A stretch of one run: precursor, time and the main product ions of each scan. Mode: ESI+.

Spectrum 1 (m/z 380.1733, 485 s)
299.0167	100
309.2031	51
180.9794	31
265.1762	28
198.9908	20
107.9671	17
242.9567	11
112.0372	6
317.0213	6
315.0602	6
333.6626	5
172.8259	5

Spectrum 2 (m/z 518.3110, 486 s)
315.1074	100
215.0914	40
244.0371	36
119.0853	23
233.1501	22
357.1180	17
133.0651	16
246.0385	14
121.0287	10
234.1544	8
261.0952	8
221.1520	7
491.4988	7
403.9339	6
127.0762	6
257.0966	6
263.1604	6
160.2088	6
337.3037	6
417.8463	6
362.6760	5

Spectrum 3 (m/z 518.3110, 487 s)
442.1723	100
500.2551	85
501.1869	85
488.3604	29
476.9762	24
483.3321	24
472.1092	20
509.6708	20
455.2338	20
478.0125	18
431.2778	14
507.0757	11
424.1805	10
474.1130	9
315.1698	9
508.7149	9
495.9785	9
487.4799	8
377.1864	8
458.2807	8
462.2815	8
418.3102	7
443.2034	7
404.1631	7
460.1309	6
502.0224	6
482.1203	6
459.1833	5
336.0338	5
499.3632	5
318.1134	5
416.2148	5
454.2547	4
445.2624	4
473.1835	4

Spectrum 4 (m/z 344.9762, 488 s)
326.0720	100
327.0726	83
288.2896	30
185.1168	22
268.9774	20
317.0942	16
327.1597	16
183.1011	14
225.1123	12
308.0622	11
155.0701	11
285.1451	11
309.1484	10
173.0809	10
269.9776	9
299.1628	9
134.9460	9
120.9663	8
286.0098	8
281.1709	8
285.0100	8
266.0449	8
289.2923	7
309.0617	7
313.2198	7
108.0440	7
314.9997	7
213.1107	6
286.8932	6
106.0865	5
326.2176	5
326.1771	5
269.0459	5
217.1072	5
330.1035	4

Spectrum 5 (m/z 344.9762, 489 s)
327.1482	100
328.1333	21
326.1698	19
241.1129	13
329.0774	10
309.1716	9
299.2030	7
285.1791	6
317.1794	4
242.0908	4
213.0327	4

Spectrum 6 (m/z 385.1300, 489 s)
165.0883	100
166.0926	43
270.1753	36
220.9724	32
269.1720	21
209.1145	13
202.9621	12
166.0804	8
210.1185	8
248.1699	8
263.0450	6
247.1668	6
314.2018	4
271.1778	4

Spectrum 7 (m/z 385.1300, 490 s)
302.9847	100
220.9134	13
270.1402	11
314.1396	6
269.1214	6
367.1874	5

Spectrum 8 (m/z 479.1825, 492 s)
461.0328	100
119.0760	45
462.0410	44
397.0713	28
251.0956	27
361.0966	24
279.0268	19
449.2415	15
419.0974	14
462.9355	10
343.1237	8
365.0780	8
470.8941	8
470.0768	6
444.2653	6
423.2155	6
438.9629	5
443.1067	4

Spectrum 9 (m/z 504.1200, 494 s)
487.2180	100
431.2063	12
486.2845	10
469.2550	7
385.0901	4
485.2510	4

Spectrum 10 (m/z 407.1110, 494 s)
325.0327	100
242.9545	61
407.1111	60
198.9648	26
281.0430	7

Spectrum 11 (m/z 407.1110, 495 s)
324.9971	100
389.1683	48
390.1861	11
398.3904	7
363.1829	6
361.1903	6
371.2722	4

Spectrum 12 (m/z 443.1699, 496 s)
133.0647	100
119.0854	41
147.0439	23
383.2157	22
275.8899	15
121.0284	12
158.9639	12
425.1015	12
233.1508	9
413.2272	7
163.0385	6
245.1506	5
149.0594	5
349.0715	4

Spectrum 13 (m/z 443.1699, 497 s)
425.1810	100
119.0464	56
133.0046	22
413.1990	21
279.0995	20
293.0805	19
158.9242	16
402.0082	15
426.1968	14
309.0593	11
383.2050	9
424.4151	9
349.0660	6
434.0445	5
407.2168	5
397.1935	4

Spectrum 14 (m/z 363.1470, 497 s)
251.0468	100
344.9764	98
307.1092	77
269.0801	40
151.0724	25
233.1505	21
225.0904	18
326.9667	18
149.0228	16
191.1066	15
293.1715	15
293.0828	12
281.1720	11
317.2091	10
340.1074	9
139.0734	8
273.1422	8
227.0712	7
263.1577	7
333.2000	7
345.1063	7
345.1437	7
269.1261	6
121.0292	6
213.0559	6
133.0855	6
319.1296	5
237.0933	5
245.1505	5
252.1274	5
345.1742	5
133.0641	5
221.1525	5
234.9679	5
215.1476	4
246.8568	4

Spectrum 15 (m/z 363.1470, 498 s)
345.0583	100
307.1204	41
327.0156	31
247.0623	26
317.1367	11
346.1755	11
99.0826	9
293.0960	7
148.9876	7
328.9651	7
303.1558	6
319.2237	6
265.1526	5
281.0801	5
249.1319	5
335.1248	4
289.1870	4
250.9941	4
269.1692	4

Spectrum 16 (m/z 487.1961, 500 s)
119.0271	100
469.2005	38
470.1900	11
441.3558	8
443.1445	5
251.0945	5
426.9051	5
457.2430	4
478.1625	4

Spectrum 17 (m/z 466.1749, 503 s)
393.0853	100
337.0217	24
449.1508	9
372.7225	8
239.1492	7
175.9620	7
329.1466	6
271.1185	6
213.9411	6
368.8970	6
305.0842	6
96.9686	6
154.9481	6
221.0865	5
94.0209	5

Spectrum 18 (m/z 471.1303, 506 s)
453.2139	100
441.3043	56
401.2167	33
454.1803	28
371.2013	25
452.3222	17
357.1359	15
411.1371	14
462.1488	13
381.3260	12
119.0090	11
425.1643	11
435.2329	10
221.1860	9
443.2429	8
462.8108	6
415.2243	6
377.2011	6
389.0388	6
251.1064	5
382.2432	5
436.2582	5
399.2269	5
427.2065	5
455.0073	4
397.1625	4

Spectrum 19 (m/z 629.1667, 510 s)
573.1168	100
493.0771	41
393.0638	30
611.2899	24
341.3283	14
612.2993	11
342.2715	9
574.1775	7
449.1676	6
594.2672	4
494.1197	4

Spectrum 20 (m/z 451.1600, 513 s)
331.1303	100
395.1016	67
387.1926	41
433.1535	40
377.0909	38
165.0310	15
339.0395	11
321.0287	8
369.1823	7
231.0781	6
175.0155	5
275.0680	4
313.1197	4

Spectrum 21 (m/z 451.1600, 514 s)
395.0898	100
387.1898	57
433.1630	52
394.0872	8
434.2245	5

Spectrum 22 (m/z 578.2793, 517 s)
543.3356	100
561.2653	96
560.3497	83
525.3910	26
569.1191	20
265.2263	20
533.3435	14
469.2742	13
497.2441	12
393.1870	12
532.2754	9
442.8376	8
570.0249	8
444.0227	8
239.2098	8
445.0010	7
281.2642	7
485.0775	7
321.3210	7
493.1916	7
559.7397	7
548.2525	7
341.2971	6
266.1527	6
566.5582	6
451.3204	6
563.5669	6
487.1855	5
505.1322	5
327.1327	5
534.1743	5
516.3943	5
267.2119	5
323.8952	4
462.3053	4
436.1573	4

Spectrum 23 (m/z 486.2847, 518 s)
469.1944	100
468.2631	91
336.1713	31
352.1361	26
451.3099	17
318.1619	15
477.4085	14
372.1793	13
450.2115	13
207.0796	12
470.0386	10
445.0146	10
399.2092	9
458.3031	7
440.2746	7
442.1418	6
470.8975	6
430.1249	5
366.1589	5
404.0573	5
238.0912	5
386.4668	5
456.1931	5
357.1336	4
443.1264	4
397.2245	4
480.1016	4
250.0004	4
301.1313	4
426.2309	4

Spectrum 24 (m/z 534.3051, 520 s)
517.2758	100
499.2496	37
516.3971	36
492.8417	12
525.2780	8
515.6647	6
522.6766	4
489.3836	4

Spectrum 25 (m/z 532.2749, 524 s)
497.2340	100
515.2302	95
441.1549	26
514.3493	15
459.1419	12
453.2169	10
413.2061	9
471.2102	5
303.1104	4

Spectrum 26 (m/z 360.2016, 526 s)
183.1378	100
91.0543	28
92.0576	14
195.1017	5

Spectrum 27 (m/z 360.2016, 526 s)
315.0830	100
183.0782	55
342.1127	13
297.1011	10
252.0392	8
343.1024	6
251.0399	5

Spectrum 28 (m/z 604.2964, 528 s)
569.2703	100
513.1974	65
587.2675	54
531.1957	16
485.2145	12
586.2698	11
469.2289	11
543.3322	8
525.2938	7
487.3150	6
467.2615	5

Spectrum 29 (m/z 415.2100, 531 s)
119.0410	100
295.0815	27
397.2417	25
398.1319	13
277.0921	8
126.9879	6
133.0080	6
227.0569	5
279.0892	4
230.0591	4

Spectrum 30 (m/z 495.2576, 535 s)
477.2364	100
395.2129	97
221.0564	25
327.1230	14
478.2038	11
377.1949	7
277.0989	7
439.1402	6
347.2083	6
453.8358	6
219.0085	5
271.0493	4

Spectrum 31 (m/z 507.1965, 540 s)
490.1783	100
427.1665	61
489.3120	17
472.1708	9

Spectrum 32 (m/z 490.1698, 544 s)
472.2340	100
473.2483	65
444.1702	50
119.0569	49
431.2597	32
427.2501	25
396.1213	23
455.1830	20
133.0965	17
279.0923	16
413.1533	16
340.0789	14
429.2028	13
416.1961	11
481.9273	10
265.1248	10
471.4327	9
430.1761	9
246.1089	8
149.0765	7
445.2022	7
281.1493	7
473.9834	7
295.0668	6
414.1958	6
460.3453	6
237.1539	6
409.1841	6
447.1989	6
426.1845	5
205.1595	5
480.8955	5
311.1914	5
459.4742	5
135.0993	5
299.1617	5

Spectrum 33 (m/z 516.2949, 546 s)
498.3063	100
499.2259	86
481.2206	52
429.2846	30
507.0383	27
473.2556	21
460.2597	21
470.2824	17
486.3587	16
480.5565	15
504.3342	14
488.2195	13
456.2111	11
327.2186	10
475.0605	10
508.1349	9
497.3838	9
411.2389	8
474.4598	7
355.3206	7
440.4764	7
459.2535	7
423.1245	7
484.2713	6
463.1498	6
485.3634	6
500.1817	6
446.2373	6
492.9456	6
472.3518	6
505.0710	5
469.2575	5
375.2782	5
453.2722	5
441.3073	4
471.1101	4

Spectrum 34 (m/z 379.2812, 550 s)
265.1144	100
309.1570	55
361.1470	22
303.1831	16
333.1791	14
362.0911	7
349.2211	7
233.0876	6

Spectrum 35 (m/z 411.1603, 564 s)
393.2187	100
133.0250	96
243.0579	75
317.1036	73
293.1510	47
355.1641	40
237.0784	30
261.0937	23
277.2209	22
265.1082	22
394.1988	15
305.1037	13
210.1465	12
211.0454	11
111.0000	9
365.1945	9
337.1752	8
267.1654	8
275.1378	7
392.2836	6
196.1381	6
383.2383	5
119.0607	5
215.1710	5
363.1846	5
375.1823	5
202.1314	4

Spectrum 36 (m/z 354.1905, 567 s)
336.2065	100
337.1622	80
191.0748	57
265.1339	25
318.3128	20
175.0767	18
103.0344	16
319.2068	15
308.2134	10
326.1412	7
309.1659	6
335.1123	6
266.1816	6
298.1581	6
267.0362	5
280.1384	4
301.2031	4
281.1580	4
310.2416	4

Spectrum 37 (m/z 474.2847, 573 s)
457.2155	100
456.2043	80
428.1800	58
439.2070	31
415.1725	16
411.2795	15
429.2498	15
279.0952	14
133.0248	13
397.0734	10
414.2041	10
340.2108	10
119.0231	9
237.1298	9
438.3634	8
465.4305	8
398.0990	7
265.1362	7
444.1715	7
380.1561	6
387.1264	5
418.3182	5
295.1685	5
410.2389	5
249.0977	5
251.0997	4
345.1714	4
277.1181	4
427.2758	4

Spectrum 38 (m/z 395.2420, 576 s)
221.0648	100
277.1576	41
339.1650	38
201.0636	17
377.2213	13
347.2201	9
295.1801	7
221.7461	6
203.1018	6
83.0530	5
85.0274	4
175.0905	4

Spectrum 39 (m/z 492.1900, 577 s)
475.2363	100
474.2586	76
457.2589	33
446.2418	25
415.1408	24
483.2062	19
429.1870	11
475.9446	9
297.1865	9
473.3848	8
298.1336	8
358.1641	8
483.9029	8
279.1372	7
432.2342	6
456.3791	6
436.3230	6
431.3263	4
254.1298	4

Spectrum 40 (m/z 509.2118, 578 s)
509.2136	100
424.1696	96
453.1725	55
119.0856	8
409.1462	6
109.1010	4

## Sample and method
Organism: Homo sapiens
MS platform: LTQ Orbitrap Velos
Preparation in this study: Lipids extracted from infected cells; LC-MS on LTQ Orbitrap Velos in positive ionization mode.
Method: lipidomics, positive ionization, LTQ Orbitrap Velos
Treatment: icSARS-CoV infection
Material: cells
Time: 48 h post-infection
Dose: MOI 5
Strain: 2B4
Dataset: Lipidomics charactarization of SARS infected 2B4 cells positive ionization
